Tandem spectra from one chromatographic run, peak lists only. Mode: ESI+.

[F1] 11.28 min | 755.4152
739.2493 4
738.1602 15
737.1962 33
726.1932 18
725.1464 70
724.2058 100
723.2553 6
708.2133 9
707.1917 18

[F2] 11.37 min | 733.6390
717.2173 13
716.1901 44
715.2264 100
704.1844 5
703.2006 18
702.1754 37
701.1848 30
699.1790 8
698.1950 32
697.1998 72
685.1313 4
684.1703 6
683.1807 13
680.2629 7
679.2101 15
667.1964 9
666.1593 24
665.1957 21
661.1357 5
648.2084 5
647.1758 15
629.1635 10
617.0676 7
616.1193 5
615.1846 11
597.1716 4

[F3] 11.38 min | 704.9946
688.2020 42
687.2021 100
686.2459 19
685.2173 60
670.2041 16
669.1671 34
668.2798 6
667.2012 13
651.1441 6
649.1583 4
642.1746 5
641.2659 13

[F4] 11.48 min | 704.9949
688.2466 35
687.2220 100
686.2467 30
685.2345 70
670.2114 12
669.2104 31
668.1932 7
667.2430 12
651.2382 5
642.1968 7
641.2088 14

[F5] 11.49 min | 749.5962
733.2026 13
732.2072 31
731.1898 100
717.1107 6
715.1898 8
714.1839 20
713.1937 65
705.2495 11
704.2053 8
703.0412 5
696.1644 5
695.2158 19
688.1392 9
687.1921 15
685.1648 16
678.2023 5
670.2604 8
669.2033 20
641.2132 7
635.0681 7
633.0834 5
631.2261 9
623.1002 12
617.0795 6
606.0782 6
605.1061 15
577.0718 9
559.1284 8

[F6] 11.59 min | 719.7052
703.2017 12
702.2426 45
701.2590 100
685.2520 5
684.2325 19
683.2473 39
665.2711 7
655.2142 10

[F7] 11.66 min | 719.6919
703.2927 9
702.1913 53
701.2511 100
685.2368 6
684.2416 15
683.2535 44
665.2479 7
655.2395 10

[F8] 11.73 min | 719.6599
703.2109 11
702.2207 47
701.2569 100
684.2407 17
683.2632 45
665.2629 9
656.2389 5
655.2739 11

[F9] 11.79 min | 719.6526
703.2237 12
702.2258 50
701.2357 100
685.2934 8
684.1974 19
683.2075 49
665.2220 6
656.2138 5
655.2177 7
603.1010 4

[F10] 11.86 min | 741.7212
724.2046 6
723.2431 11
383.1317 21
382.0960 100

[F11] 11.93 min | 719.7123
703.2227 14
702.2195 48
701.2498 100
685.2717 6
684.1759 19
683.2487 44
665.2341 8
655.2360 11

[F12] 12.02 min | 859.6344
842.3047 53
841.4225 100
824.3940 14
823.4309 28

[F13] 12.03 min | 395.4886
378.3025 21
377.2910 97
376.2918 13
337.2382 9
336.3128 6
335.2026 14
325.2145 19
313.1918 7
312.2324 18
311.2459 100
307.2049 20
297.2439 9
294.1708 6
293.2092 51
283.2576 11
271.2172 13
270.1245 10
269.1906 47
253.1896 7
252.1867 6
251.1725 33
241.0800 8
237.1616 10
227.1193 6
225.1201 7
215.1411 7
199.1496 6
197.1656 6

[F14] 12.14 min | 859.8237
842.3448 55
841.4053 100
824.3984 12
823.3844 33
795.3922 4

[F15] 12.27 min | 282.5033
266.2574 5
265.2516 69
263.2122 8
248.2295 9
247.2294 100
245.1958 5
212.1789 5
198.1697 6
191.1896 8
181.1427 5
177.1775 8
163.2143 5
135.1317 11
121.1229 4
111.0926 4

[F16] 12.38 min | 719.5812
703.2368 14
702.2058 43
701.2596 100
688.2223 4
687.1503 14
685.2009 7
684.2051 19
683.2368 42
665.2726 8
656.2643 7
655.2151 12

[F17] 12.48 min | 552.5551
442.1871 4
441.1878 31
440.2164 100
399.2979 12

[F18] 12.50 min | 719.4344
703.2159 11
702.2035 42
701.2609 100
700.2443 6
699.2939 12
685.1584 6
684.1723 14
683.2502 43
681.2579 6
675.3035 7
666.2036 5
665.2102 8
656.2960 6
655.2435 13

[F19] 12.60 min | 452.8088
435.3338 4
313.3340 100
311.3690 14
310.3853 51
244.2583 5
184.2219 27
173.1241 4

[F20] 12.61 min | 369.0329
354.0529 26
351.3142 31
351.0248 10
350.2865 49
349.2410 24
347.7471 13
347.3071 17
346.1468 8
344.9252 22
335.1783 8
334.2616 16
327.1273 21
325.2258 21
324.3793 35
315.1512 8
313.0530 9
308.2407 13
270.2407 13
265.8657 8
253.2092 9
243.1467 15
228.1902 100
179.1230 15
175.0937 8
154.0843 10
122.9905 11
114.1405 8
105.9959 18

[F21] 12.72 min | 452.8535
435.3469 5
433.2494 4
313.3680 22
312.3733 100
310.3775 10

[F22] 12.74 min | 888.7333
871.2656 54
870.3228 100
869.4013 7
868.3671 7
853.3115 16
852.3080 29
844.3041 4
842.3171 6
840.3000 6
827.3019 10
826.3374 24
808.3364 7
668.1679 10
650.2043 8
649.1663 9
624.2642 5
622.1876 5
472.1420 5
471.1254 17

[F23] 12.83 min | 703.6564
687.2332 12
686.2136 46
685.2244 100
668.2020 12
667.2229 30
649.1932 6
639.2598 7
615.1547 9

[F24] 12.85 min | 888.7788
871.2903 55
870.3262 100
869.3610 5
868.3879 10
853.3199 16
852.3109 27
844.3590 6
843.2804 5
842.2860 4
840.3389 5
827.3348 10
826.3403 17
824.3472 4
809.2927 5
808.3613 5
668.2279 13
650.1736 5
649.1977 7
472.0346 4
471.1800 14

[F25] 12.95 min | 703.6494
701.4204 64
699.4891 4
699.2275 6
687.2545 11
686.2224 47
685.2559 100
684.4183 6
683.4280 9
669.3405 4
668.2711 12
667.2392 26
640.2321 4
639.2277 9
615.1661 10

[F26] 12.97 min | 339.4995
322.3505 19
322.0563 6
321.3045 100
304.2043 4
303.2583 33
302.9129 9
292.0238 4
279.1531 6
269.1823 11
262.1495 6
253.0529 5
247.2023 7
240.9315 4
227.1975 10
223.0913 5
213.2093 4
211.1788 5
209.0854 5
206.0741 7
205.1305 7
195.0792 14
185.1476 10
183.0590 7
181.0842 6
171.0890 15
151.1767 5
150.1896 6
149.1332 9

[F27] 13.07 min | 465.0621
449.3106 43
358.1979 24
357.2140 100

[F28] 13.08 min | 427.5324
410.2887 10
410.1032 22
409.2632 100
408.2884 17
407.1475 9
391.1889 13
385.1256 9
367.2731 14
365.0936 9
363.3304 24
340.1193 10
333.3367 14
318.1348 11
316.0527 9
313.2286 16
309.2825 50
303.1689 9
299.3176 20
285.0916 18
283.1421 11
273.1149 18
267.1364 9
244.2133 12
214.0840 10
206.1155 11
205.2094 8
185.0331 11
163.1173 9

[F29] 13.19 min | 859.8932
842.3399 56
841.4038 100
824.3623 17
823.3644 31
814.3766 5
813.3861 14
797.3979 5
796.3856 5
795.3549 8

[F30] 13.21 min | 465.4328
457.0826 23
449.4549 84
448.2467 44
447.3947 26
447.1019 28
446.3317 39
445.6838 12
444.2633 13
432.2096 10
429.2005 12
422.8974 12
422.0177 11
421.2416 20
420.2758 14
419.2406 44
418.1978 14
416.1662 22
412.0530 13
407.2387 11
403.2987 14
385.1788 22
358.1980 17
357.2070 100
354.9649 24
339.3455 13
337.1985 11
311.0803 10
239.1659 11

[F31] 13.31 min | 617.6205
615.3849 100
612.3339 24
609.2366 26
608.3002 30
601.2436 64
600.3373 58
599.4335 48
599.0852 19
598.3701 71
597.3806 43
596.6775 26
594.9816 20
583.2795 26
582.2140 18
581.2527 27
575.2275 20
573.2396 47
572.3105 26
556.1730 23
539.2914 20
537.3739 18
506.3736 27
500.3288 30
499.3380 57
469.3805 24
455.3092 20
437.1981 22
420.3463 36

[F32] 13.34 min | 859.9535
842.3348 53
841.3490 100
840.4246 5
839.4360 7
824.3729 11
823.3677 23
814.3621 8
813.4152 18
797.3943 7
796.4431 5
795.3882 16
595.1860 5

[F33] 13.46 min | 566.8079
507.1843 8
415.2203 7
389.2064 5
388.7284 20
388.2198 53
387.7723 36
387.2733 100
386.2750 5
385.7199 6
359.2525 5
342.3071 17
341.3053 76

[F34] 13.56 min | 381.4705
371.3726 12
364.0112 18
363.2766 44
362.9197 13
360.7336 23
358.8799 13
357.4381 15
353.3364 22
353.1310 21
346.2976 25
345.3343 17
340.2956 44
339.1774 100
338.3722 38
335.2961 12
327.2806 17
326.0531 12
324.1761 14
321.0215 12
308.2090 21
292.1780 13
279.9280 13
218.2094 18
209.1470 15
182.0333 16

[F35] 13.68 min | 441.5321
423.3146 100
422.2931 23
412.2213 26
302.1125 22
289.2083 17
287.1544 75
285.1716 49
275.3011 17
269.2094 23
267.1471 20
249.1279 23
243.2702 18
241.0424 26
234.1635 19
233.1772 56
229.1647 26
221.0781 23
215.1870 43
203.2042 38
199.1255 20
191.1709 43
189.2098 54
175.0928 20
173.1512 21
167.9906 23
161.0891 19
159.1222 27
135.1229 21

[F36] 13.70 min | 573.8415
569.3993 6
557.4832 44
556.4690 100
555.3349 14
554.2336 7
545.2234 5
539.5107 15
538.4722 50
537.3607 11
536.3539 8
535.9402 5
531.3278 5
530.2937 6
529.3502 11
526.4995 7
515.3407 6
513.3843 6
511.2514 7
510.3522 9
502.3807 8
394.2809 11
393.1472 7
376.2789 7
336.1982 8
294.1801 5
280.2672 17
276.2897 15
259.2160 7

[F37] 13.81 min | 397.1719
380.2634 8
379.3171 11
378.2450 39
377.2900 71
339.1277 7
338.3157 10
325.2120 19
313.3281 6
312.2411 22
311.2460 100
307.2358 22
297.2121 8
294.1584 10
293.1793 29
283.1739 21
275.0895 7
271.1756 13
270.1230 7
269.1602 38
265.1254 12
253.1502 7
251.0975 23
241.1234 18
215.0379 9
201.0980 7
185.0465 6
173.1946 6
133.1257 9

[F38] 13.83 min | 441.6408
425.2951 30
424.4427 15
424.1404 29
423.2964 91
422.2984 81
419.2190 15
415.1589 16
412.1534 31
405.2273 15
399.3332 28
397.2903 22
395.1588 26
372.3433 16
345.1829 25
341.1885 21
340.3331 21
339.0636 15
337.0928 19
331.2925 33
315.1509 16
313.2407 15
288.1789 28
287.2018 100
261.0235 26
235.2149 16
205.1437 18
189.1110 17
185.1327 19

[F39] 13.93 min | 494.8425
493.2471 10
479.3192 12
478.4456 5
478.1329 5
477.1707 18
476.0308 6
475.4282 8
474.1025 7
473.3613 9
461.2088 6
455.1209 7
451.3773 5
451.1211 7
449.2517 19
448.3563 9
439.0476 5
433.1978 9
381.2574 10
353.2541 6
351.2033 5
283.1776 28
270.3235 100
267.2238 8
265.1445 6
242.0130 5
203.0801 6

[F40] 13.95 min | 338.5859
323.1781 5
282.1936 11
268.2654 10
267.1469 70
266.2274 25
252.0886 5
226.0218 5
134.1123 100
111.1338 4
106.1099 8

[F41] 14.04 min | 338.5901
333.1156 5
321.2925 11
320.1627 8
319.0799 5
303.2586 22
294.1502 6
283.1516 5
282.2000 16
280.0883 5
268.1777 6
267.2095 47
266.1915 42
265.3347 5
256.2674 15
252.9915 6
238.1051 5
226.1607 10
222.0655 7
212.1665 5
210.0770 9
205.0589 11
159.0843 8
158.1782 8
135.1723 20
134.1483 100
128.1156 12
121.0528 7
109.1116 5

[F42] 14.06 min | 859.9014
842.3543 50
841.3835 100
824.3798 15
823.3558 33
813.3857 4
797.3616 5

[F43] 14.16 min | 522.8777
298.3438 100
270.3155 66

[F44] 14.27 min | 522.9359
521.3112 10
507.4149 5
506.5112 5
505.3703 13
504.3352 6
502.9006 5
487.2141 6
483.2305 5
479.2838 11
477.2774 11
463.2698 6
379.2976 5
351.1661 14
322.1854 4
299.3667 19
298.3296 100
271.2955 17
270.3128 84
268.2708 6
255.1886 5

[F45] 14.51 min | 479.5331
477.4140 9
463.2000 21
462.2389 29
461.3653 24
460.9991 19
460.1448 17
438.2896 9
437.0967 14
436.3019 15
435.2443 41
434.4086 13
433.3217 30
432.9414 7
432.3057 8
421.2251 9
419.3442 11
414.3331 7
407.1926 7
393.3228 9
380.3454 8
356.1156 7
352.3449 9
313.2412 7
311.2094 8
270.0843 7
240.1903 8
239.0615 31
197.0866 100

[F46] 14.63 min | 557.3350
555.3627 100
552.6196 20
549.1892 13
548.6744 14
548.1507 17
547.6348 45
547.1252 80
540.4338 43
539.2805 33
538.3864 12
538.2152 31
537.2410 22
533.1624 13
513.3876 13
511.2917 33
502.5248 11
485.2347 13
477.9914 11
432.2298 23
431.2082 24
429.3044 20
371.2226 19
371.0737 37
358.9914 14
303.1657 29
298.3406 12
295.1926 15
247.1815 12

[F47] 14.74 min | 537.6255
535.4092 5
492.3655 4
491.3320 16
256.1327 9
255.1270 100
213.1136 8
197.0823 10

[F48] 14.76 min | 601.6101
599.4037 100
598.3413 9
597.3792 91
596.4671 36
585.3685 17
584.3369 18
583.3193 34
582.3885 33
581.4915 17
563.3669 10
561.3971 10
558.5414 9
557.3412 18
556.2760 10
555.3751 10
544.2179 11
471.2964 9
416.2357 14
415.2026 46
345.1798 9
343.2447 10
321.2032 12
319.1076 12
317.1533 14
290.1332 9
289.0613 22
283.1877 10
261.1158 13

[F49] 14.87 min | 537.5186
497.2233 15
496.7726 5
493.2302 8
492.3482 8
491.3089 13
479.3228 4
477.2532 5
392.1510 10
285.0469 4
256.1398 18
255.0966 100
213.1221 8
198.1295 4
197.1250 7
195.0822 6

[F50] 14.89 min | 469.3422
467.3682 71
453.2177 13
452.2595 25
451.2785 100
450.3047 9
427.2627 18
423.2698 17
422.2930 21
419.3925 11
409.2087 12
398.2076 10
392.7271 11
369.2745 11
363.2097 10
355.0563 13
342.2216 10
339.2124 22
337.0859 13
335.1073 18
329.2344 9
327.1253 28
313.3381 11
300.3029 10
284.1359 10
283.1483 73
250.8975 10
239.1219 11
135.0266 9

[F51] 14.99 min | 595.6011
314.1448 15
313.1631 100
271.0969 14
255.1289 24

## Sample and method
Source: Fungi
Acquired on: amaZon X
Preparation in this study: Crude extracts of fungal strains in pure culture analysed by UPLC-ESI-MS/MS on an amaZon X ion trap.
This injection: method: UPLC-ESI-MS/MS, amaZon X; setting: root endosphere isolate; material: crude extract of pure fungal culture
Study: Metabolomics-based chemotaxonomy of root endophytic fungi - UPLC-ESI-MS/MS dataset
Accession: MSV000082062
